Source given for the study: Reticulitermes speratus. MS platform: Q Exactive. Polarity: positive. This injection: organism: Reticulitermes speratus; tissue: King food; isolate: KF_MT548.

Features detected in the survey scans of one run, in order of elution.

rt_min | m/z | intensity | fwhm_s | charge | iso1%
32.69 | 304.1906 | 8.8e4 | 26 | - | -
32.69 | 754.5358 | 2.5e4 | 23 | - | -
32.72 | 304.2248 | 5.0e4 | 12 | - | -
32.72 | 721.4449 | 2.7e4 | 11 | - | -
32.74 | 304.3029 | 1.1e5 | 19 | - | -
32.74 | 705.4710 | 8.0e4 | 12 | 1 | 42
32.74 | 689.4972 | 4.3e4 | 8 | - | -
32.74 | 770.5095 | 2.8e4 | 23 | - | -
32.74 | 287.2714 | 2.3e4 | 15 | - | -
32.77 | 304.3129 | 6.2e4 | 12 | - | -
32.77 | 880.5919 | 5.9e4 | 7 | 1 | 51
32.77 | 304.1793 | 5.9e4 | 9 | - | -
32.77 | 431.2387 | 2.4e4 | 74 | - | -
32.80 | 304.1988 | 7.6e4 | 11 | - | -
32.80 | 555.4990 | 6.2e4 | 9 | - | -
32.80 | 304.2870 | 2.7e4 | 44 | - | -
32.86 | 465.3342 | 2.4e4 | 84 | - | -
32.86 | 288.1803 | 2.3e4 | 25 | - | -
32.90 | 413.3779 | 4.2e4 | 8 | - | -
32.90 | 287.2083 | 4.0e4 | 15 | - | -
32.92 | 304.1843 | 5.2e4 | 13 | - | -
32.92 | 241.1798 | 2.2e4 | 143 | - | -
32.95 | 463.8795 | 2.7e4 | 137 | - | -
32.97 | 820.5266 | 7.9e4 | 6 | - | -
32.97 | 904.5930 | 6.3e4 | 10 | 1 | 39
32.97 | 304.2769 | 5.6e4 | 82 | - | -
32.97 | 804.5517 | 4.3e4 | 8 | - | -
32.97 | 464.4229 | 3.7e4 | 56 | - | -
33.00 | 304.2980 | 4.8e4 | 15 | - | -
33.00 | 363.1726 | 2.5e4 | 124 | - | -
33.00 | 728.4630 | 2.3e4 | 8 | - | -
33.00 | 712.4896 | 2.1e4 | 8 | - | -
33.02 | 438.3790 | 2.3e4 | 97 | - | -
33.02 | 743.5466 | 2.2e4 | 10 | - | -
33.05 | 373.9629 | 3.4e4 | 40 | - | -
33.05 | 281.0998 | 2.1e4 | 52 | - | -
33.11 | 796.5256 | 1.0e5 | 15 | 1 | 51
33.11 | 780.5524 | 8.6e4 | 15 | 1 | 49
33.11 | 304.2820 | 4.3e4 | 59 | - | -
33.14 | 810.5281 | 4.2e4 | 17 | 1 | 41
